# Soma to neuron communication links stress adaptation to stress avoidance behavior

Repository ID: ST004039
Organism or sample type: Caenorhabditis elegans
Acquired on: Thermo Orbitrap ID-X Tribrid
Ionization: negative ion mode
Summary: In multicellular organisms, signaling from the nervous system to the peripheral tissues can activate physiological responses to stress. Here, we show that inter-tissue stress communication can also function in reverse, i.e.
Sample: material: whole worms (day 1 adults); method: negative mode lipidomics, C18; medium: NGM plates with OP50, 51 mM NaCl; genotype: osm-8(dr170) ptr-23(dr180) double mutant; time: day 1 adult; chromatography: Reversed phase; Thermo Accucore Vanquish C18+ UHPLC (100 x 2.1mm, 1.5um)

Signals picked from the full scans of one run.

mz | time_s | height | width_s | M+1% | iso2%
297.0977 | 657 | 4.4e4 | 20 | - | -
948.5931 | 659 | 1.9e5 | 8 | 47 | -
824.5440 | 659 | 7.9e4 | 9 | - | -
598.5048 | 659 | 6.1e4 | 8 | - | -
521.2601 | 659 | 5.6e4 | 125 | - | -
429.3217 | 659 | 4.8e4 | 37 | - | -
383.3163 | 659 | 4.4e4 | 55 | - | -
605.3176 | 659 | 4.3e4 | 20 | - | -
471.3324 | 659 | 4.2e4 | 59 | - | -
519.2809 | 660 | 1.5e5 | 534 | - | -
425.3996 | 660 | 8.5e4 | 8 | - | -
387.2748 | 660 | 6.2e4 | 301 | - | -
382.3405 | 660 | 4.5e4 | 24 | - | -
700.3234 | 662 | 3.2e5 | 15 | 29 | -
651.2513 | 662 | 8.2e4 | 21 | 43 | -
778.5384 | 662 | 5.4e4 | 6 | - | -
485.3117 | 662 | 5.0e4 | 99 | - | -
603.3384 | 662 | 4.7e4 | 20 | - | -
754.5383 | 663 | 2.5e5 | 8 | 49 | -
353.2694 | 663 | 8.1e4 | 355 | - | -
716.5229 | 663 | 5.6e4 | 6 | - | -
325.3111 | 663 | 5.0e4 | 55 | - | -
476.2579 | 663 | 4.9e4 | 131 | - | -
511.4000 | 663 | 4.8e4 | 38 | - | -
960.5932 | 665 | 2.8e5 | 14 | 57 | 22
415.2334 | 665 | 2.1e5 | 739 | - | -
864.5751 | 665 | 1.1e5 | 11 | 54 | -
881.5654 | 665 | 8.0e4 | 12 | - | -
355.2487 | 665 | 7.7e4 | 438 | - | -
445.2803 | 665 | 6.6e4 | 432 | - | -
309.1342 | 665 | 5.0e4 | 29 | - | -
469.2804 | 665 | 4.6e4 | 40 | - | -
513.2702 | 666 | 5.7e4 | 72 | - | -
519.3172 | 666 | 5.3e4 | 29 | - | -
411.2748 | 668 | 5.3e4 | 37 | - | -
373.2592 | 668 | 5.1e4 | 35 | - | -
416.2004 | 668 | 4.2e4 | 21 | - | -
664.3964 | 669 | 2.5e5 | 11 | 42 | -
657.4734 | 669 | 1.3e5 | 9 | 51 | -
812.5439 | 669 | 1.3e5 | 12 | 68 | -
337.2365 | 669 | 4.6e4 | 20 | - | -
662.4764 | 671 | 2.2e5 | 8 | 44 | -
563.2706 | 671 | 4.8e4 | 37 | - | -
455.3739 | 671 | 4.8e4 | 148 | - | -
270.2153 | 671 | 4.3e4 | 12 | - | -
936.5933 | 672 | 1.8e5 | 9 | 58 | -
898.5776 | 672 | 1.0e5 | 9 | 65 | -
808.5114 | 672 | 6.5e4 | 11 | - | -
497.3481 | 672 | 4.8e4 | 30 | - | -
367.1759 | 672 | 4.8e4 | 66 | - | -
481.4260 | 672 | 4.5e4 | 9 | - | -
836.5433 | 674 | 7.4e4 | 6 | - | -
401.2905 | 674 | 5.3e4 | 53 | - | -
457.3167 | 674 | 4.6e4 | 52 | - | -
499.3637 | 674 | 4.3e4 | 38 | - | -
746.5125 | 675 | 1.7e5 | 11 | 58 | -
742.5379 | 675 | 7.2e4 | 11 | - | -
415.1606 | 675 | 5.2e4 | 40 | - | -
485.3116 | 675 | 4.8e4 | 37 | - | -
740.5232 | 675 | 4.3e4 | 6 | - | -
778.5593 | 677 | 2.7e5 | 11 | 48 | -
775.5958 | 677 | 1.5e5 | 9 | 54 | -
832.5099 | 677 | 9.4e4 | 8 | - | -
477.3066 | 678 | 4.8e4 | 14 | - | -
258.1426 | 678 | 4.7e4 | 24 | - | -
411.2384 | 678 | 4.3e4 | 55 | - | -
683.4887 | 680 | 1.1e5 | 12 | 53 | -
1472.0697 | 680 | 6.8e4 | 18 | 91 | -
796.5486 | 680 | 5.5e4 | 8 | - | -
460.2630 | 680 | 4.8e4 | 20 | - | -
416.0216 | 680 | 4.2e4 | 30 | - | -
563.4678 | 681 | 2.0e5 | 14 | 30 | -
455.2284 | 681 | 7.4e4 | 498 | - | -
768.5491 | 681 | 5.8e4 | 8 | - | -
469.3167 | 681 | 4.4e4 | 62 | - | -
651.2514 | 683 | 7.2e4 | 8 | - | -
280.2362 | 683 | 5.5e4 | 247 | - | -
818.5462 | 684 | 5.6e4 | 6 | - | -
437.2389 | 684 | 4.8e4 | 47 | - | -
327.1083 | 684 | 4.2e4 | 21 | - | -
924.5934 | 686 | 2.8e5 | 14 | 51 | -
770.5333 | 686 | 1.3e5 | 12 | 53 | -
792.5536 | 686 | 1.2e5 | 9 | 51 | -
757.5017 | 686 | 9.5e4 | 9 | - | -
257.2121 | 686 | 5.5e4 | 265 | - | -
563.3071 | 686 | 4.3e4 | 14 | - | -
892.6059 | 687 | 1.6e5 | 11 | 77 | -
845.5652 | 687 | 6.5e4 | 14 | - | -
587.4893 | 687 | 6.1e4 | 6 | - | -
880.6060 | 689 | 2.2e5 | 27 | 60 | -
886.5782 | 689 | 8.1e4 | 14 | - | -
563.2707 | 689 | 5.2e4 | 24 | - | -
520.2841 | 689 | 4.4e4 | 37 | - | -
353.3421 | 690 | 3.1e5 | 8 | 22 | -
804.5540 | 690 | 1.7e5 | 9 | 49 | -
758.5331 | 690 | 1.7e5 | 9 | 42 | -
808.5490 | 690 | 1.5e5 | 9 | 57 | -
357.2643 | 690 | 6.1e4 | 307 | - | -
824.5436 | 692 | 1.1e5 | 9 | - | -
367.2851 | 692 | 8.7e4 | 266 | - | -
353.3057 | 692 | 5.0e4 | 17 | - | -
790.5382 | 694 | 8.4e4 | 8 | - | -
784.5488 | 694 | 5.1e4 | 8 | - | -
497.3845 | 694 | 4.6e4 | 21 | - | -
467.3374 | 694 | 4.5e4 | 33 | - | -
808.5116 | 694 | 4.5e4 | 14 | - | -
802.5597 | 695 | 9.9e4 | 11 | - | -
1485.0723 | 695 | 6.6e4 | 6 | - | -
337.2362 | 695 | 4.5e4 | 18 | - | -
603.3385 | 695 | 4.3e4 | 18 | - | -
898.5779 | 697 | 3.3e5 | 14 | 54 | 18
819.5501 | 697 | 7.5e4 | 12 | - | -
270.2518 | 697 | 4.5e4 | 24 | - | -
655.5514 | 698 | 2.0e5 | 8 | 41 | -
774.5282 | 698 | 1.3e5 | 9 | 47 | -
469.3532 | 698 | 6.8e4 | 236 | - | -
404.2003 | 698 | 5.8e4 | 21 | - | -
980.5803 | 698 | 5.3e4 | 11 | - | -
555.3838 | 700 | 2.5e5 | 9 | 45 | -
748.5281 | 700 | 8.4e4 | 8 | - | -
436.3791 | 700 | 6.7e4 | 6 | - | -
774.5641 | 700 | 5.5e4 | 15 | - | -
281.1757 | 700 | 5.2e4 | 169 | - | -
457.3168 | 700 | 5.2e4 | 82 | - | -
362.1898 | 700 | 4.8e4 | 49 | - | -
773.5328 | 701 | 7.3e4 | 8 | - | -
743.5422 | 701 | 5.0e4 | 18 | - | -
924.5938 | 701 | 4.8e4 | 8 | - | -
882.6128 | 701 | 4.4e4 | 18 | - | -
846.5255 | 703 | 1.1e5 | 6 | - | -
725.5122 | 703 | 6.2e4 | 18 | - | -
725.5933 | 703 | 6.2e4 | 8 | - | -
782.5331 | 703 | 6.2e4 | 8 | - | -
780.5526 | 703 | 6.0e4 | 18 | - | -
826.5593 | 703 | 4.9e4 | 6 | - | -
290.1326 | 703 | 4.6e4 | 26 | - | -
437.2026 | 703 | 4.3e4 | 14 | - | -
688.4914 | 704 | 3.7e5 | 9 | 44 | -
660.5420 | 704 | 1.7e5 | 6 | - | -
645.4731 | 704 | 1.3e5 | 8 | 35 | -
936.5936 | 704 | 1.1e5 | 8 | - | -
687.4965 | 704 | 8.0e4 | 11 | - | -
416.0217 | 704 | 5.0e4 | 30 | - | -
405.2490 | 704 | 4.9e4 | 93 | - | -
401.2905 | 704 | 4.8e4 | 8 | - | -
643.5518 | 706 | 1.6e5 | 8 | 33 | -
359.2072 | 706 | 1.5e5 | 651 | - | -
355.2123 | 706 | 8.9e4 | 129 | - | -
509.4570 | 706 | 8.4e4 | 8 | - | -
515.2495 | 706 | 8.1e4 | 555 | - | -
858.5256 | 706 | 7.5e4 | 6 | - | -
395.3163 | 706 | 6.2e4 | 455 | - | -
415.3061 | 706 | 5.5e4 | 108 | - | -
453.3945 | 706 | 4.8e4 | 18 | - | -
433.2804 | 706 | 4.2e4 | 20 | - | -
713.5120 | 707 | 3.2e5 | 9 | - | -
768.5540 | 707 | 2.8e5 | 9 | 60 | -
657.5312 | 707 | 1.4e5 | 9 | 48 | -
614.5362 | 707 | 1.1e5 | 8 | - | -
674.5203 | 707 | 6.1e4 | 8 | - | -
589.2865 | 707 | 5.9e4 | 96 | - | -
459.2960 | 707 | 5.9e4 | 464 | - | -
875.5646 | 707 | 4.4e4 | 12 | - | -
427.3425 | 709 | 4.4e4 | 73 | - | -
797.6031 | 710 | 1.1e5 | 11 | - | -
733.5620 | 710 | 6.2e4 | 6 | - | -
893.6166 | 712 | 2.3e5 | 15 | 62 | -
529.4472 | 712 | 1.1e5 | 8 | - | -
811.5688 | 712 | 6.8e4 | 9 | - | -
948.5938 | 712 | 4.3e4 | 8 | - | -
391.2334 | 713 | 6.7e4 | 29 | - | -
545.3328 | 713 | 5.9e4 | 47 | - | -
389.1449 | 713 | 5.2e4 | 24 | - | -
353.3059 | 713 | 4.9e4 | 35 | - | -
258.1427 | 713 | 4.8e4 | 69 | - | -
800.5439 | 715 | 3.3e5 | 11 | 57 | -
259.1549 | 715 | 2.2e5 | 953 | - | -
347.2072 | 715 | 7.8e4 | 457 | - | -
545.2966 | 715 | 7.2e4 | 482 | - | -
709.5048 | 715 | 6.2e4 | 14 | - | -
273.9785 | 715 | 4.4e4 | 27 | - | -
401.2905 | 715 | 4.4e4 | 15 | - | -
371.2072 | 716 | 1.5e5 | 669 | - | -
761.5329 | 716 | 1.1e5 | 9 | 71 | -
435.3452 | 716 | 7.6e4 | 9 | - | -
462.2424 | 716 | 7.4e4 | 265 | - | -
469.2440 | 716 | 5.3e4 | 53 | - | -
671.4888 | 719 | 3.6e5 | 11 | 39 | -
796.5101 | 719 | 8.8e4 | 11 | - | -
413.2905 | 719 | 8.6e4 | 128 | - | -
513.2703 | 719 | 5.7e4 | 11 | - | -
577.3229 | 719 | 5.5e4 | 107 | - | -
253.1808 | 719 | 4.5e4 | 160 | - | -
439.3426 | 719 | 4.4e4 | 15 | - | -
321.1918 | 719 | 4.4e4 | 107 | - | -
808.5488 | 721 | 1.8e5 | 9 | 53 | -
950.6088 | 721 | 1.6e5 | 11 | 55 | -
424.3793 | 721 | 1.0e5 | 6 | - | -
341.1237 | 721 | 6.6e4 | 454 | - | -
778.5388 | 722 | 9.2e4 | 9 | - | -
483.3324 | 722 | 4.9e4 | 75 | - | -
489.3068 | 722 | 4.8e4 | 11 | - | -
485.3116 | 722 | 4.7e4 | 44 | - | -
962.6090 | 724 | 9.0e4 | 14 | - | -
549.2552 | 724 | 5.5e4 | 20 | - | -
497.3845 | 724 | 4.8e4 | 8 | - | -
402.2211 | 724 | 4.8e4 | 34 | - | -
603.3019 | 724 | 4.4e4 | 44 | - | -
822.5261 | 726 | 2.1e5 | 11 | 47 | -
603.4482 | 726 | 1.2e5 | 8 | - | -
389.1450 | 727 | 4.7e4 | 12 | - | -
374.1898 | 729 | 8.8e4 | 75 | - | -
585.4847 | 729 | 5.7e4 | 8 | - | -
963.6120 | 729 | 4.5e4 | 12 | - | -
344.1793 | 729 | 4.2e4 | 46 | - | -
764.5227 | 730 | 1.8e5 | 9 | 50 | -
784.5111 | 730 | 6.6e4 | 12 | - | -
507.2444 | 730 | 6.3e4 | 128 | - | -
309.1343 | 730 | 4.5e4 | 65 | - | -
563.2710 | 730 | 4.3e4 | 18 | - | -
854.5903 | 732 | 3.0e5 | 11 | 59 | -
772.5492 | 733 | 6.4e4 | 24 | - | -
820.5492 | 733 | 4.5e4 | 6 | - | -
886.5778 | 735 | 1.0e5 | 6 | - | -
807.5495 | 735 | 4.6e4 | 9 | - | -
796.5105 | 736 | 1.0e5 | 8 | - | -
700.3730 | 736 | 8.6e4 | 8 | - | -
507.2808 | 736 | 4.5e4 | 37 | - | -
833.5655 | 738 | 8.3e4 | 21 | - | -
892.6058 | 738 | 7.7e4 | 15 | - | -
754.5292 | 738 | 5.9e4 | 6 | - | -
705.3159 | 738 | 5.3e4 | 8 | - | -
1486.0851 | 739 | 1.5e5 | 9 | 94 | -
893.6085 | 739 | 7.1e4 | 11 | - | -
295.1550 | 739 | 4.4e4 | 18 | - | -
425.2177 | 739 | 4.2e4 | 9 | - | -
784.5488 | 741 | 3.6e5 | 8 | 47 | -
758.5331 | 741 | 1.3e5 | 17 | 49 | -
761.5324 | 741 | 8.5e4 | 17 | - | -
273.9784 | 741 | 4.2e4 | 11 | - | -
816.5752 | 742 | 1.5e5 | 15 | 42 | -
768.5539 | 742 | 5.0e4 | 9 | - | -
260.1583 | 742 | 4.4e4 | 26 | - | -
788.5436 | 744 | 2.2e5 | 11 | 52 | -
787.5489 | 744 | 6.1e4 | 8 | - | -
323.1499 | 744 | 5.3e4 | 136 | - | -
288.1169 | 744 | 4.4e4 | 29 | - | -
815.6191 | 745 | 8.0e4 | 8 | - | -
850.5586 | 745 | 6.8e4 | 8 | - | -
573.2914 | 745 | 5.4e4 | 160 | - | -
806.5462 | 745 | 4.7e4 | 12 | - | -
473.2025 | 747 | 5.9e4 | 164 | - | -
767.6034 | 748 | 3.1e5 | 8 | 51 | -
894.6216 | 748 | 2.0e5 | 11 | 57 | -
794.5692 | 748 | 1.0e5 | 11 | - | -
760.5275 | 748 | 9.7e4 | 8 | - | -
676.4912 | 748 | 8.0e4 | 6 | - | -
401.2905 | 748 | 4.5e4 | 15 | - | -
483.3688 | 748 | 4.4e4 | 41 | - | -
325.2019 | 750 | 9.1e4 | 548 | - | -
376.1691 | 750 | 5.8e4 | 294 | - | -
870.6129 | 750 | 5.2e4 | 9 | - | -
557.2965 | 750 | 5.2e4 | 72 | - | -
448.2267 | 750 | 5.0e4 | 61 | - | -
313.0784 | 751 | 2.2e5 | 11 | - | -
723.5204 | 751 | 1.3e5 | 9 | - | -
826.5594 | 751 | 1.2e5 | 9 | 38 | -
297.0470 | 751 | 7.3e4 | 8 | - | -
300.1532 | 751 | 6.2e4 | 365 | - | -
561.3278 | 751 | 5.7e4 | 168 | - | -
543.2808 | 751 | 4.9e4 | 105 | - | -
587.3071 | 751 | 4.7e4 | 56 | - | -
302.1689 | 751 | 4.4e4 | 56 | - | -
289.9982 | 751 | 4.3e4 | 34 | - | -
842.5903 | 753 | 2.9e5 | 11 | 37 | -
701.5123 | 753 | 8.1e4 | 6 | - | -
467.3375 | 753 | 4.9e4 | 27 | - | -
325.3111 | 753 | 4.8e4 | 52 | - | -
476.2581 | 753 | 4.4e4 | 12 | - | -
808.5490 | 754 | 3.0e5 | 9 | 50 | -
443.2472 | 754 | 2.5e5 | 12 | 20 | -
403.1970 | 754 | 2.3e5 | 881 | - | -
863.5644 | 754 | 1.2e5 | 11 | 60 | -
315.2176 | 754 | 7.1e4 | 125 | - | -
340.2934 | 754 | 6.7e4 | 365 | - | -
371.1344 | 754 | 5.1e4 | 93 | - | -
416.2004 | 754 | 5.0e4 | 34 | - | -
551.3075 | 754 | 5.0e4 | 18 | - | -
577.2864 | 754 | 4.7e4 | 107 | - | -
497.3845 | 754 | 4.5e4 | 32 | - | -
505.3018 | 754 | 4.3e4 | 21 | - | -
471.3324 | 754 | 4.3e4 | 55 | - | -
437.2026 | 754 | 4.2e4 | 30 | - | -
709.5510 | 756 | 3.2e5 | 9 | 52 | -
792.5755 | 756 | 9.8e4 | 12 | 63 | -
864.6109 | 756 | 8.7e4 | 9 | - | -
437.2388 | 756 | 5.3e4 | 64 | - | -
270.2155 | 756 | 4.7e4 | 47 | - | -
409.2956 | 756 | 4.4e4 | 34 | - | -
389.1450 | 756 | 4.2e4 | 23 | - | -
820.6152 | 758 | 9.3e4 | 8 | - | -
429.2854 | 758 | 6.4e4 | 501 | - | -
349.1864 | 758 | 6.0e4 | 148 | - | -
465.2339 | 758 | 6.0e4 | 46 | - | -
928.5285 | 758 | 6.0e4 | 6 | - | -
521.2602 | 758 | 5.8e4 | 43 | - | -
573.3278 | 758 | 5.5e4 | 163 | - | -
477.3066 | 758 | 4.7e4 | 72 | - | -
270.2518 | 758 | 4.6e4 | 24 | - | -
281.1030 | 758 | 4.4e4 | 11 | - | -
362.1900 | 758 | 4.3e4 | 12 | - | -
798.5643 | 759 | 1.0e5 | 18 | - | -
314.0098 | 759 | 7.0e4 | 297 | - | -
559.2758 | 759 | 4.8e4 | 40 | - | -
517.2287 | 759 | 4.3e4 | 117 | - | -
962.6090 | 762 | 2.1e5 | 8 | 58 | -
305.1605 | 762 | 1.5e5 | 972 | - | -
720.3546 | 762 | 1.2e5 | 8 | - | -
713.5122 | 762 | 6.7e4 | 8 | - | -
822.5264 | 762 | 6.6e4 | 6 | - | -
284.1220 | 764 | 4.2e4 | 90 | - | -
372.1742 | 764 | 4.2e4 | 21 | - | -
786.5645 | 765 | 1.4e5 | 9 | 47 | -
848.5413 | 765 | 1.1e5 | 9 | 47 | -
685.5619 | 765 | 6.9e4 | 6 | - | -
784.5110 | 765 | 6.4e4 | 6 | - | -
605.3178 | 768 | 5.1e4 | 30 | - | -
894.6219 | 770 | 1.8e5 | 11 | 45 | -
543.4628 | 770 | 1.7e5 | 9 | 39 | -
647.4889 | 770 | 5.6e4 | 14 | - | -
274.1012 | 770 | 5.5e4 | 195 | - | -
474.2864 | 770 | 4.5e4 | 56 | - | -
459.1870 | 770 | 4.4e4 | 12 | - | -
788.5437 | 771 | 3.2e5 | 11 | 40 | -
722.5126 | 771 | 9.3e4 | 9 | - | -
563.2708 | 771 | 5.0e4 | 26 | - | -
810.5260 | 773 | 2.7e5 | 11 | 51 | -
395.1920 | 773 | 6.4e4 | 101 | - | -
309.2798 | 773 | 4.6e4 | 47 | - | -
509.2602 | 773 | 4.4e4 | 38 | - | -
892.5293 | 773 | 4.2e4 | 6 | - | -
645.2952 | 774 | 9.0e4 | 26 | 53 | -
760.5489 | 774 | 7.8e4 | 20 | - | -
749.5926 | 774 | 6.0e4 | 6 | - | -
549.2550 | 774 | 4.2e4 | 23 | - | -
690.5518 | 776 | 3.5e5 | 8 | 54 | -
663.5334 | 776 | 1.4e5 | 8 | 34 | -
769.5804 | 776 | 9.8e4 | 8 | - | -
815.6610 | 777 | 2.1e5 | 8 | 52 | -
736.5282 | 777 | 1.7e5 | 9 | 49 | -
850.5956 | 777 | 1.7e5 | 8 | 53 | -
760.5279 | 777 | 1.2e5 | 8 | - | -
748.5276 | 777 | 8.0e4 | 8 | - | -
337.2361 | 777 | 4.9e4 | 21 | - | -
819.6223 | 779 | 3.1e5 | 9 | 50 | -
742.5388 | 780 | 1.1e5 | 12 | 40 | -
938.6093 | 782 | 2.3e5 | 9 | 59 | -
792.5751 | 782 | 1.5e5 | 8 | - | -
784.5121 | 782 | 1.4e5 | 9 | - | -
859.5811 | 782 | 6.8e4 | 15 | - | -
290.1325 | 782 | 4.6e4 | 111 | - | -
537.3461 | 782 | 4.2e4 | 53 | - | -
409.2956 | 782 | 4.2e4 | 29 | - | -
393.1762 | 782 | 4.2e4 | 41 | - | -
746.5333 | 783 | 7.7e4 | 9 | - | -
609.4733 | 783 | 5.8e4 | 11 | - | -
589.2864 | 783 | 5.8e4 | 93 | - | -
455.3011 | 783 | 5.2e4 | 58 | - | -
780.5542 | 785 | 8.3e4 | 6 | - | -
900.5931 | 785 | 7.9e4 | 20 | 64 | -
810.5639 | 785 | 6.1e4 | 12 | - | -
557.2964 | 785 | 4.9e4 | 20 | - | -
416.2367 | 785 | 4.9e4 | 114 | - | -
483.3324 | 785 | 4.8e4 | 100 | - | -
469.2440 | 785 | 4.2e4 | 32 | - | -
1488.1013 | 786 | 1.1e5 | 8 | 104 | -
457.3167 | 786 | 4.7e4 | 37 | - | -
295.1550 | 786 | 4.4e4 | 61 | - | -
415.3062 | 786 | 4.2e4 | 33 | - | -
772.5490 | 788 | 2.3e5 | 11 | 50 | -
880.6059 | 788 | 1.3e5 | 12 | - | -
376.2055 | 788 | 4.8e4 | 38 | - | -
782.5687 | 788 | 4.2e4 | 12 | - | -
495.4779 | 790 | 1.9e5 | 9 | 36 | -
844.6595 | 790 | 6.9e4 | 11 | - | -
499.2909 | 790 | 6.2e4 | 96 | - | -
281.1030 | 790 | 4.4e4 | 56 | - | -
584.5258 | 791 | 7.5e4 | 6 | - | -
928.6152 | 791 | 6.6e4 | 15 | - | -
705.3163 | 793 | 1.2e5 | 18 | 61 | -
847.5811 | 793 | 6.9e4 | 21 | - | -
411.2384 | 793 | 4.7e4 | 94 | - | -
339.2174 | 794 | 4.5e4 | 59 | - | -
820.5619 | 794 | 4.4e4 | 12 | - | -
926.6092 | 796 | 3.4e5 | 20 | 60 | -
718.3141 | 796 | 2.0e5 | 12 | 29 | -
710.5122 | 796 | 6.2e4 | 8 | - | -
323.1499 | 796 | 5.8e4 | 9 | - | -
770.5701 | 796 | 5.4e4 | 18 | - | -
478.2374 | 796 | 5.2e4 | 91 | - | -
